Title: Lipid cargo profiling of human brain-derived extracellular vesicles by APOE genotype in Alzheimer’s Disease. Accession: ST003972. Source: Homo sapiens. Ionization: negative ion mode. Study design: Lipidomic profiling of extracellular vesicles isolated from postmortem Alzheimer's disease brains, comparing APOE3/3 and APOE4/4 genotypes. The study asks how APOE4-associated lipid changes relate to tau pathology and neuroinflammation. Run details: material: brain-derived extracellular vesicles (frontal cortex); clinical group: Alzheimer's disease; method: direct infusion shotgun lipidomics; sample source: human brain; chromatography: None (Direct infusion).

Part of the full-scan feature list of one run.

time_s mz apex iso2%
8 911.568 1.1e5 -
8 659.521 9.5e4 -
8 559.954 8.9e4 -
8 870.553 8.9e4 -
8 745.542 8.7e4 -
8 621.343 8.5e4 -
8 778.519 8.1e4 -
8 875.614 8.0e4 -
8 900.627 2.0e5 -
8 645.553 2.0e5 -
8 681.505 1.6e5 -
8 631.490 1.3e5 -
8 807.555 1.3e5 -
8 670.592 1.2e5 -
8 600.534 1.1e5 -
8 710.625 1.1e5 -
8 618.525 1.1e5 -
8 872.533 1.0e5 -
8 779.582 1.0e5 -
8 811.571 1.0e5 -
8 756.520 9.7e4 -
8 922.660 9.4e4 -
8 699.292 9.2e4 -
8 669.298 8.5e4 -
8 746.514 8.3e4 -
9 726.546 7.2e5 -
9 642.536 2.1e5 -
9 671.588 1.5e5 -
9 848.655 1.2e5 -
9 622.374 9.6e4 -
9 861.665 8.8e4 -
9 852.507 8.7e4 -
9 845.569 7.7e4 -
9 868.536 7.6e4 -
9 653.303 1.1e5 -
9 578.277 1.0e5 -
9 770.366 9.5e4 -
9 575.483 9.3e4 -
9 694.959 7.7e4 -
11 558.334 9.3e4 -
